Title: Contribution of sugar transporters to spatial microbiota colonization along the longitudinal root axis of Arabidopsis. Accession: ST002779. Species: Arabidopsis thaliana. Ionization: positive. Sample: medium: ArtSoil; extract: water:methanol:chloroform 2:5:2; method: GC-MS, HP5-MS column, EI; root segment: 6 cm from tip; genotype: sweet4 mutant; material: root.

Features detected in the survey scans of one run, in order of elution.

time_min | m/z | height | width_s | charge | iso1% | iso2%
11.11 | 110.1 | 2.3e3 | 2 | - | - | -
11.11 | 89.0 | 2.2e3 | 3 | - | - | -
11.12 | 227.1 | 2.0e3 | 2 | - | - | -
11.12 | 228.1 | 1.9e3 | 2 | - | - | -
11.13 | 191.0 | 6.1e3 | 2 | - | - | -
11.15 | 142.1 | 6.4e3 | 2 | - | - | -
11.15 | 175.1 | 4.9e3 | 2 | - | - | -
11.15 | 102.0 | 2.4e3 | 2 | - | - | -
11.15 | 86.0 | 2.1e3 | 2 | - | - | -
11.15 | 146.1 | 2.7e3 | 4 | - | - | -
11.15 | 268.0 | 2.1e3 | 2 | - | - | -
11.15 | 289.1 | 2.0e3 | 2 | - | - | -
11.16 | 267.0 | 4.2e3 | 2 | - | - | -
11.16 | 349.0 | 2.6e3 | 2 | 1 | 15 | 12
11.16 | 369.1 | 3.1e3 | 2 | 1 | 28 | 15
11.17 | 217.1 | 5.7e3 | 2 | 1 | 21 | 14
11.17 | 205.1 | 3.9e3 | 2 | 1 | 24 | -
11.18 | 221.0 | 4.3e3 | 2 | 1 | 24 | 19
11.18 | 198.0 | 2.0e3 | 2 | - | - | -
11.20 | 114.1 | 2.6e3 | 2 | - | - | -
11.23 | 176.1 | 1.3e4 | 2 | 1 | 19 | 11
11.23 | 128.1 | 5.8e3 | 2 | - | - | -
11.23 | 348.1 | 3.6e3 | 1 | - | - | -
11.24 | 207.9 | 2.0e3 | 2 | - | - | -
11.25 | 306.1 | 1.4e4 | 2 | 1 | 28 | 16
11.25 | 216.1 | 1.3e4 | 2 | - | - | -
11.25 | 189.1 | 8.1e3 | 2 | - | - | -
11.25 | 292.1 | 8.0e3 | 2 | 1 | 33 | 18
11.25 | 334.1 | 7.5e3 | 2 | 1 | 34 | 20
11.25 | 163.1 | 6.8e3 | 2 | - | - | -
11.25 | 142.0 | 6.5e3 | 2 | - | - | -
11.25 | 172.0 | 5.8e3 | 2 | - | - | -
11.25 | 70.0 | 5.6e3 | 2 | - | - | -
11.25 | 132.0 | 5.4e3 | 3 | - | - | -
11.25 | 190.1 | 5.1e3 | 2 | - | - | -
11.25 | 103.0 | 4.9e3 | 4 | - | - | -
11.25 | 245.0 | 4.8e3 | 2 | - | - | -
11.25 | 115.0 | 4.4e3 | 3 | - | - | -
11.25 | 349.1 | 4.3e3 | 2 | 1 | 36 | -
11.25 | 221.1 | 3.7e3 | 2 | - | - | -
11.25 | 160.1 | 3.0e3 | 2 | - | - | -
11.25 | 205.1 | 2.9e3 | 2 | - | - | -
11.25 | 246.0 | 2.4e3 | 2 | - | - | -
11.25 | 171.0 | 1.9e3 | 4 | - | - | -
11.25 | 133.0 | 1.7e4 | 3 | - | - | -
11.25 | 149.0 | 1.5e4 | 4 | 1 | 15 | -
11.25 | 72.1 | 8.2e3 | 3 | - | - | -
11.25 | 244.0 | 4.4e3 | 2 | - | - | -
11.25 | 71.1 | 3.1e3 | 4 | - | - | -
11.25 | 99.0 | 2.7e3 | 3 | - | - | -
11.25 | 191.0 | 2.5e3 | 2 | - | - | -
11.25 | 144.0 | 2.0e3 | 2 | - | - | -
11.26 | 98.0 | 2.2e3 | 4 | - | - | -
11.26 | 86.0 | 3.8e3 | 3 | - | - | -
11.27 | 214.0 | 5.4e3 | 2 | - | - | -
11.27 | 154.0 | 5.4e3 | 2 | - | - | -
11.27 | 228.1 | 4.3e3 | 2 | - | - | -
11.27 | 107.6 | 3.2e3 | 2 | - | - | -
11.27 | 66.9 | 2.8e3 | 2 | - | - | -
11.27 | 113.0 | 2.2e3 | 3 | - | - | -
11.27 | 215.0 | 2.0e3 | 3 | - | - | -
11.27 | 121.5 | 1.2e4 | 2 | - | - | -
11.27 | 140.0 | 8.7e3 | 2 | - | - | -
11.27 | 112.0 | 3.7e3 | 2 | - | - | -
11.27 | 93.4 | 3.5e3 | 2 | - | - | -
11.27 | 135.0 | 2.1e3 | 4 | - | - | -
11.27 | 273.1 | 3.5e3 | 2 | 1 | 30 | 15
11.27 | 141.0 | 3.0e3 | 2 | - | - | -
11.28 | 170.0 | 2.6e3 | 3 | - | - | -
11.28 | 61.0 | 2.6e3 | 5 | - | - | -
11.28 | 237.1 | 5.5e3 | 2 | - | - | -
11.28 | 283.1 | 3.6e3 | 2 | 1 | 31 | 15
11.28 | 222.1 | 2.4e3 | 2 | - | - | -
11.28 | 238.0 | 2.1e3 | 2 | - | - | -
11.28 | 146.1 | 5.0e3 | 2 | - | - | -
11.28 | 129.0 | 3.7e3 | 5 | - | - | -
11.28 | 201.0 | 2.1e3 | 2 | - | - | -
11.28 | 186.0 | 8.2e3 | 1 | 1 | 17 | -
11.28 | 276.1 | 7.9e3 | 2 | 1 | 25 | 9
11.28 | 248.0 | 2.5e3 | 2 | - | - | -
11.29 | 198.0 | 1.8e3 | 2 | - | - | -
11.29 | 297.1 | 2.5e3 | 2 | 1 | 28 | -
11.32 | 232.1 | 5.0e3 | 2 | - | - | -
11.32 | 144.8 | 4.2e3 | 2 | - | - | -
11.32 | 114.0 | 3.0e3 | 2 | - | - | -
11.32 | 116.0 | 2.8e3 | 2 | - | - | -
11.32 | 102.0 | 2.6e3 | 2 | - | - | -
11.33 | 246.1 | 1.7e4 | 2 | - | - | -
11.33 | 100.0 | 1.3e4 | 2 | - | - | -
11.33 | 133.0 | 9.4e3 | 2 | - | - | -
11.33 | 144.2 | 5.7e3 | 2 | - | - | -
11.33 | 87.0 | 3.0e3 | 2 | - | - | -
11.33 | 219.0 | 2.6e3 | 2 | - | - | -
11.33 | 221.0 | 2.3e3 | 2 | - | - | -
11.33 | 248.1 | 1.9e3 | 2 | - | - | -
11.33 | 112.0 | 1.9e3 | 2 | - | - | -
11.33 | 216.1 | 1.5e4 | 2 | - | - | -
11.33 | 143.0 | 1.3e4 | 2 | - | - | -
11.33 | 172.1 | 1.2e4 | 2 | - | - | -
11.33 | 142.0 | 1.0e4 | 2 | - | - | -
11.33 | 130.0 | 9.6e3 | 2 | - | - | -
11.33 | 214.1 | 5.1e3 | 2 | - | - | -
11.33 | 247.1 | 4.9e3 | 2 | - | - | -
11.33 | 217.0 | 4.1e3 | 2 | - | - | -
11.33 | 129.0 | 4.0e3 | 2 | - | - | -
11.33 | 68.0 | 2.5e3 | 2 | - | - | -
11.33 | 218.0 | 2.3e3 | 2 | - | - | -
11.33 | 146.1 | 5.8e3 | 2 | - | - | -
11.35 | 71.1 | 3.2e3 | 3 | - | - | -
11.36 | 299.0 | 2.6e3 | 1 | 1 | 21 | 20
11.38 | 144.1 | 5.7e3 | 2 | - | - | -
11.38 | 145.0 | 2.0e3 | 2 | - | - | -
11.39 | 83.1 | 1.6e4 | 2 | - | - | -
11.39 | 109.1 | 8.8e3 | 2 | - | - | -
11.39 | 95.1 | 4.0e3 | 2 | - | - | -
11.39 | 85.1 | 3.9e3 | 2 | - | - | -
11.39 | 96.1 | 3.5e3 | 2 | - | - | -
11.39 | 116.0 | 3.0e3 | 2 | - | - | -
11.39 | 252.0 | 1.9e3 | 2 | - | - | -
11.39 | 157.0 | 1.7e4 | 2 | 1 | 17 | -
11.39 | 213.1 | 1.6e4 | 2 | 1 | 22 | -
11.39 | 111.1 | 1.3e4 | 2 | 1 | 15 | 26
11.39 | 115.1 | 1.1e4 | 2 | - | - | -
11.39 | 139.1 | 1.1e4 | 2 | 1 | 17 | 22
11.39 | 143.0 | 1.1e4 | 2 | - | - | -
11.39 | 216.1 | 8.1e3 | 2 | - | - | -
11.39 | 132.0 | 7.2e3 | 2 | - | - | -
11.39 | 215.1 | 5.3e3 | 2 | - | - | -
11.39 | 201.1 | 3.5e3 | 2 | 1 | 23 | 15
11.39 | 228.1 | 2.0e3 | 2 | - | - | -
11.39 | 217.1 | 5.3e3 | 2 | 1 | 22 | -
11.39 | 87.0 | 2.9e3 | 2 | - | - | -
11.39 | 185.0 | 2.0e3 | 3 | - | - | -
11.40 | 171.0 | 6.2e3 | 2 | - | - | -
11.40 | 172.1 | 2.2e3 | 2 | - | - | -
11.40 | 100.0 | 3.6e3 | 2 | - | - | -
11.40 | 329.1 | 2.2e3 | 1 | 1 | 33 | -
11.40 | 199.0 | 2.1e3 | 2 | - | - | -
11.41 | 206.0 | 2.3e3 | 2 | - | - | -
11.42 | 66.0 | 6.6e3 | 205 | - | - | -
11.45 | 91.0 | 2.8e3 | 3 | - | - | -
11.46 | 107.0 | 3.7e3 | 53 | - | - | -
11.46 | 221.1 | 3.1e3 | 2 | - | - | -
11.46 | 128.0 | 2.2e3 | 4 | - | - | -
11.46 | 247.1 | 2.9e3 | 2 | 1 | 25 | -
11.46 | 191.1 | 2.6e3 | 3 | - | - | -
11.46 | 175.0 | 2.3e3 | 2 | - | - | -
11.46 | 205.0 | 2.1e3 | 2 | - | - | -
11.48 | 120.0 | 2.1e3 | 2 | - | - | -
11.48 | 245.1 | 2.3e3 | 2 | - | - | -
11.48 | 243.1 | 2.1e3 | 2 | - | - | -
11.49 | 271.0 | 2.2e3 | 2 | - | - | -
11.51 | 327.1 | 2.6e3 | 2 | - | - | -
11.51 | 342.2 | 1.5e4 | 2 | 1 | 30 | 17
11.51 | 211.0 | 2.4e3 | 1 | - | - | -
11.52 | 232.1 | 2.1e3 | 3 | - | - | -
11.52 | 142.0 | 1.9e3 | 2 | - | - | -
11.53 | 447.1 | 3.1e3 | 2 | 1 | 48 | 24
11.54 | 292.1 | 7.6e3 | 2 | 1 | 28 | 13
11.54 | 205.1 | 3.5e3 | 2 | 1 | 25 | -
11.54 | 217.1 | 3.2e3 | 3 | - | - | -
11.54 | 220.0 | 3.0e3 | 2 | - | - | -
11.54 | 83.0 | 4.3e3 | 2 | - | - | -
11.54 | 231.1 | 2.8e3 | 2 | - | - | -
11.55 | 317.1 | 1.9e3 | 2 | - | - | -
11.56 | 191.0 | 4.1e3 | 2 | 1 | 20 | -
11.60 | 100.0 | 2.2e3 | 2 | - | - | -
11.60 | 220.1 | 9.9e3 | 2 | - | - | -
11.60 | 218.1 | 8.9e3 | 2 | - | - | -
11.61 | 243.2 | 3.7e3 | 2 | 1 | 25 | -
11.62 | 207.0 | 7.3e3 | 2 | 1 | 23 | 21
11.62 | 222.0 | 6.1e3 | 2 | - | - | -
11.62 | 341.0 | 4.3e3 | 2 | - | - | -
11.62 | 267.0 | 2.1e3 | 3 | - | - | -
11.62 | 342.0 | 1.9e3 | 1 | - | - | -
11.63 | 295.1 | 5.8e3 | 2 | 1 | 31 | 23
11.63 | 355.0 | 3.7e3 | 2 | 1 | 36 | 24
11.63 | 223.0 | 3.3e3 | 2 | 1 | 19 | 11
11.63 | 281.0 | 2.8e3 | 2 | - | - | -
11.63 | 219.1 | 6.5e3 | 2 | - | - | -
11.66 | 83.1 | 3.5e3 | 2 | - | - | -
11.66 | 159.0 | 2.9e3 | 2 | - | - | -
11.66 | 215.1 | 2.2e3 | 2 | - | - | -
11.66 | 159.1 | 2.2e3 | 2 | - | - | -
11.69 | 115.0 | 3.8e3 | 2 | - | - | -
11.69 | 220.0 | 3.3e3 | 2 | - | - | -
11.69 | 232.0 | 2.3e3 | 2 | - | - | -
11.69 | 102.0 | 1.9e3 | 3 | - | - | -
11.69 | 362.1 | 3.2e3 | 2 | - | - | -
11.69 | 293.1 | 2.6e3 | 2 | - | - | -
11.70 | 292.1 | 7.4e3 | 2 | - | - | -
11.70 | 205.1 | 3.7e3 | 3 | - | - | -
11.70 | 204.0 | 4.0e3 | 2 | - | - | -
11.73 | 383.2 | 3.5e3 | 2 | 1 | 33 | 14
11.73 | 169.1 | 3.4e3 | 2 | - | - | -
11.73 | 201.1 | 1.9e3 | 2 | - | - | -
11.74 | 83.1 | 2.7e3 | 2 | - | - | -
11.74 | 143.0 | 1.8e3 | 8 | - | - | -
11.76 | 156.0 | 3.9e3 | 2 | - | - | -
11.76 | 100.0 | 3.3e3 | 2 | - | - | -
11.76 | 257.1 | 3.1e3 | 1 | 1 | 23 | -
11.76 | 247.0 | 2.5e3 | 2 | - | - | -
11.76 | 114.0 | 1.9e3 | 2 | - | - | -
11.76 | 129.0 | 4.5e3 | 2 | - | - | -
11.76 | 288.1 | 2.8e3 | 2 | 1 | 25 | -
11.76 | 304.1 | 2.5e3 | 2 | 1 | 23 | 15
11.76 | 229.0 | 2.4e3 | 2 | - | - | -
11.76 | 155.0 | 2.3e3 | 2 | - | - | -
11.76 | 186.0 | 2.0e3 | 2 | - | - | -
11.76 | 198.0 | 5.2e3 | 2 | - | - | -
11.76 | 89.0 | 2.4e3 | 3 | - | - | -
11.79 | 110.0 | 5.2e3 | 2 | - | - | -
11.79 | 70.1 | 4.9e3 | 3 | - | - | -
11.79 | 130.0 | 9.7e3 | 4 | - | - | -
11.79 | 184.0 | 5.9e3 | 5 | - | - | -
11.79 | 224.0 | 3.6e3 | 2 | 1 | 24 | 7
11.79 | 106.0 | 1.9e3 | 37 | - | - | -
11.80 | 116.0 | 2.9e3 | 2 | - | - | -
11.80 | 65.0 | 1.9e3 | 2 | - | - | -
11.80 | 250.1 | 1.0e4 | 2 | 1 | 24 | 7
11.80 | 84.1 | 9.2e3 | 2 | - | - | -
11.80 | 91.0 | 8.8e3 | 2 | - | - | -
11.80 | 146.1 | 7.0e3 | 2 | - | - | -
11.80 | 105.0 | 6.8e3 | 2 | - | - | -
11.80 | 104.0 | 3.9e3 | 2 | - | - | -
11.81 | 132.0 | 7.8e3 | 2 | - | - | -
11.81 | 103.0 | 7.0e3 | 3 | - | - | -
11.81 | 118.0 | 3.1e3 | 2 | - | - | -
11.81 | 159.1 | 2.3e3 | 2 | - | - | -
11.81 | 144.0 | 2.3e3 | 2 | - | - | -
11.81 | 114.0 | 2.2e3 | 2 | - | - | -
11.81 | 205.0 | 1.9e3 | 3 | - | - | -
11.81 | 102.0 | 4.4e3 | 2 | - | - | -
11.81 | 71.1 | 2.7e3 | 3 | - | - | -
11.82 | 83.0 | 2.4e3 | 2 | - | - | -
11.82 | 153.0 | 3.0e3 | 2 | - | - | -
11.88 | 71.1 | 5.5e3 | 2 | - | - | -
11.88 | 99.1 | 2.0e3 | 2 | - | - | -
11.88 | 85.1 | 4.2e3 | 2 | - | - | -
11.92 | 143.0 | 2.3e3 | 3 | - | - | -
11.93 | 116.0 | 7.5e3 | 2 | - | - | -
11.93 | 159.1 | 1.5e4 | 2 | 1 | 15 | 8
11.93 | 118.0 | 2.7e3 | 3 | - | - | -
11.93 | 204.0 | 2.0e3 | 2 | - | - | -
11.93 | 127.9 | 2.0e3 | 4 | - | - | -
11.93 | 141.0 | 1.9e3 | 2 | - | - | -
11.93 | 117.0 | 1.5e4 | 2 | - | - | -
11.93 | 157.0 | 2.2e3 | 3 | - | - | -
11.94 | 306.1 | 1.5e4 | 2 | 1 | 33 | 18
11.94 | 205.1 | 1.4e4 | 2 | 1 | 21 | -
11.94 | 234.1 | 9.0e3 | 2 | 1 | 22 | 12
11.94 | 221.0 | 2.0e3 | 3 | - | - | -
11.94 | 231.1 | 3.2e3 | 2 | - | - | -
11.94 | 191.0 | 4.5e3 | 2 | - | - | -
11.95 | 218.1 | 3.0e3 | 3 | - | - | -
11.95 | 217.1 | 6.2e3 | 2 | - | - | -
11.97 | 155.0 | 2.2e3 | 3 | - | - | -
11.99 | 301.1 | 2.1e3 | 2 | 1 | 27 | 17
11.99 | 227.1 | 5.1e3 | 2 | 1 | 24 | 19
11.99 | 344.2 | 2.6e3 | 1 | - | - | -
11.99 | 211.0 | 9.8e3 | 3 | 1 | 17 | -
11.99 | 283.0 | 3.8e3 | 4 | 1 | 21 | -
12.03 | 156.1 | 7.5e3 | 2 | - | - | -
12.03 | 157.0 | 3.4e3 | 2 | - | - | -
12.04 | 179.0 | 2.0e3 | 2 | - | - | -
12.04 | 327.1 | 5.2e3 | 2 | 1 | 33 | 17
12.04 | 254.0 | 2.9e3 | 2 | - | - | -
12.07 | 244.0 | 2.3e3 | 4 | - | - | -
12.07 | 295.1 | 1.9e3 | 2 | 1 | 27 | 24
12.08 | 217.1 | 7.6e3 | 2 | - | - | -
12.08 | 218.0 | 2.2e3 | 2 | - | - | -
12.12 | 186.0 | 2.1e3 | 2 | - | - | -
12.13 | 159.0 | 3.5e3 | 2 | - | - | -
12.13 | 188.0 | 1.8e3 | 2 | - | - | -
12.13 | 146.0 | 2.1e3 | 2 | - | - | -
12.13 | 170.0 | 2.0e3 | 2 | - | - | -
12.13 | 142.1 | 9.7e3 | 2 | - | - | -
12.13 | 70.1 | 4.1e3 | 2 | - | - | -
12.18 | 130.1 | 1.1e4 | 2 | - | - | -
12.18 | 174.1 | 5.0e3 | 2 | - | - | -
12.18 | 113.0 | 5.0e3 | 2 | - | - | -
12.18 | 85.0 | 3.8e3 | 2 | - | - | -
12.18 | 214.0 | 3.3e3 | 2 | - | - | -
12.18 | 112.0 | 2.9e3 | 2 | - | - | -
12.18 | 244.1 | 2.8e3 | 2 | - | - | -
12.18 | 61.0 | 2.4e3 | 3 | - | - | -
12.18 | 204.1 | 1.7e4 | 2 | 1 | 23 | 11
12.18 | 133.0 | 1.6e4 | 2 | - | - | -
12.18 | 258.1 | 1.4e4 | 2 | 1 | 29 | 15
12.18 | 245.2 | 8.5e3 | 2 | - | - | -
12.18 | 140.0 | 7.8e3 | 2 | - | - | -
12.18 | 274.1 | 7.5e3 | 2 | 1 | 29 | 21
12.18 | 72.1 | 6.3e3 | 2 | - | - | -
12.18 | 115.0 | 5.8e3 | 2 | - | - | -
12.18 | 132.0 | 5.8e3 | 2 | - | - | -
12.18 | 114.0 | 5.6e3 | 2 | - | - | -
12.18 | 117.0 | 5.6e3 | 2 | - | - | -
12.18 | 101.0 | 4.8e3 | 2 | - | - | -
12.18 | 202.1 | 4.2e3 | 2 | - | - | -
12.18 | 203.0 | 3.6e3 | 2 | - | - | -
12.18 | 86.0 | 3.0e3 | 2 | - | - | -
12.18 | 216.1 | 2.9e3 | 2 | - | - | -
12.18 | 220.1 | 2.8e3 | 2 | - | - | -
12.18 | 102.0 | 2.8e3 | 2 | - | - | -
12.18 | 150.0 | 2.7e3 | 3 | - | - | -
12.18 | 116.0 | 2.7e3 | 2 | - | - | -
12.18 | 159.0 | 2.7e3 | 2 | - | - | -
12.18 | 135.0 | 2.6e3 | 2 | - | - | -
12.18 | 99.0 | 2.4e3 | 2 | - | - | -
12.18 | 172.0 | 2.4e3 | 2 | - | - | -
12.18 | 155.1 | 2.3e3 | 2 | - | - | -
12.18 | 188.0 | 1.9e3 | 3 | - | - | -
12.18 | 222.0 | 1.9e3 | 2 | - | - | -
12.18 | 119.0 | 1.9e3 | 2 | - | - | -
12.18 | 189.0 | 1.9e3 | 3 | - | - | -
12.18 | 320.1 | 7.1e3 | 2 | 1 | 36 | 19
12.18 | 219.1 | 6.5e3 | 2 | - | - | -
12.18 | 221.1 | 6.3e3 | 2 | - | - | -
12.18 | 143.0 | 2.5e3 | 2 | - | - | -
12.18 | 190.0 | 2.3e3 | 2 | - | - | -
12.18 | 98.0 | 2.0e3 | 2 | - | - | -
12.18 | 83.0 | 2.0e3 | 2 | - | - | -
12.18 | 154.0 | 1.8e3 | 2 | - | - | -
12.19 | 217.1 | 8.4e3 | 2 | - | - | -
12.22 | 267.0 | 7.9e3 | 2 | 1 | 23 | 14
12.22 | 223.0 | 5.0e3 | 2 | - | - | -
12.22 | 193.0 | 4.4e3 | 1 | 1 | 19 | 15
12.22 | 282.1 | 2.1e3 | 2 | - | - | -
12.23 | 262.1 | 1.1e4 | 2 | 1 | 29 | 11
12.28 | 218.1 | 1.5e4 | 2 | 1 | 21 | 12
12.28 | 192.1 | 1.0e4 | 2 | - | - | -
12.30 | 231.1 | 5.6e3 | 2 | - | - | -
12.30 | 232.0 | 1.8e3 | 2 | - | - | -
12.33 | 188.1 | 1.2e4 | 2 | - | - | -
12.33 | 190.0 | 1.9e3 | 2 | - | - | -
12.33 | 172.0 | 1.9e3 | 2 | - | - | -
12.34 | 216.1 | 5.3e3 | 2 | - | - | -
12.34 | 189.0 | 3.3e3 | 2 | - | - | -
12.34 | 303.2 | 3.0e3 | 2 | 1 | 29 | 28
12.34 | 218.1 | 2.5e3 | 2 | - | - | -
12.34 | 217.1 | 4.4e3 | 2 | - | - | -
12.35 | 204.1 | 5.8e3 | 2 | 1 | 23 | 12
12.35 | 191.0 | 2.8e3 | 3 | - | - | -
12.35 | 333.1 | 2.6e3 | 2 | - | - | -
12.35 | 175.1 | 4.2e3 | 2 | - | - | -
12.35 | 197.0 | 3.2e3 | 2 | - | - | -
12.35 | 89.0 | 2.4e3 | 2 | - | - | -
12.35 | 86.0 | 2.2e3 | 3 | - | - | -
12.35 | 286.1 | 2.2e3 | 2 | 1 | 33 | 23
12.37 | 397.2 | 5.8e3 | 2 | 1 | 35 | 16
12.37 | 285.0 | 2.3e3 | 2 | - | - | -
12.37 | 84.0 | 2.3e3 | 3 | - | - | -
12.37 | 377.1 | 5.0e3 | 2 | 1 | 23 | 7
12.38 | 129.0 | 4.7e3 | 2 | - | - | -
12.38 | 145.0 | 2.4e3 | 2 | - | - | -
12.39 | 117.0 | 1.1e4 | 2 | 1 | 15 | -
12.39 | 257.2 | 1.0e4 | 2 | 1 | 24 | -
12.39 | 132.0 | 4.8e3 | 2 | - | - | -
12.41 | 211.0 | 3.0e3 | 2 | 1 | 23 | -
12.41 | 283.0 | 2.1e3 | 2 | - | - | -
12.44 | 214.2 | 3.3e3 | 2 | - | - | -
12.46 | 189.0 | 3.9e3 | 2 | - | - | -
12.46 | 403.2 | 2.9e3 | 1 | 1 | 38 | 23
12.47 | 281.0 | 3.2e3 | 4 | - | - | -
12.47 | 191.0 | 2.2e3 | 3 | - | - | -
12.47 | 221.1 | 6.9e3 | 2 | - | - | -
12.47 | 327.0 | 2.9e3 | 2 | - | - | -
12.47 | 341.0 | 2.0e3 | 2 | - | - | -
12.47 | 222.0 | 2.0e3 | 2 | - | - | -
12.47 | 326.1 | 5.4e3 | 1 | - | - | -
12.48 | 271.0 | 3.6e3 | 2 | 1 | 31 | 13
12.50 | 355.0 | 5.7e3 | 2 | 1 | 35 | 26
12.50 | 245.1 | 9.7e3 | 2 | 1 | 22 | 18
12.50 | 205.1 | 2.1e3 | 2 | - | - | -
12.51 | 231.1 | 3.5e3 | 2 | - | - | -
12.51 | 157.0 | 2.0e3 | 3 | - | - | -
12.55 | 217.1 | 4.7e3 | 2 | - | - | -
12.63 | 307.1 | 6.8e3 | 2 | 1 | 29 | 15
12.63 | 205.0 | 2.3e3 | 5 | - | - | -
12.64 | 217.1 | 1.3e4 | 2 | - | - | -
12.64 | 275.1 | 2.1e3 | 2 | - | - | -
12.65 | 245.1 | 4.7e3 | 4 | - | - | -
12.67 | 114.0 | 4.7e3 | 2 | - | - | -
12.67 | 216.1 | 4.7e3 | 2 | - | - | -
12.67 | 129.0 | 4.1e3 | 3 | - | - | -
12.67 | 144.0 | 3.4e3 | 2 | - | - | -
12.67 | 102.0 | 3.3e3 | 2 | - | - | -
12.67 | 169.0 | 2.3e3 | 2 | - | - | -
12.67 | 218.1 | 1.7e4 | 2 | 1 | 27 | 13
12.67 | 100.1 | 1.4e4 | 2 | - | - | -
12.67 | 202.0 | 1.3e4 | 2 | - | - | -
12.67 | 74.1 | 1.3e4 | 2 | - | - | -
12.67 | 133.0 | 1.2e4 | 2 | - | - | -
12.67 | 258.1 | 1.1e4 | 2 | 1 | 30 | 14
12.67 | 159.0 | 9.1e3 | 2 | - | - | -
12.67 | 130.0 | 8.0e3 | 3 | - | - | -
12.67 | 115.0 | 6.7e3 | 2 | - | - | -
12.67 | 215.1 | 6.2e3 | 2 | - | - | -
12.67 | 118.0 | 5.4e3 | 2 | - | - | -
12.67 | 72.1 | 5.3e3 | 2 | - | - | -
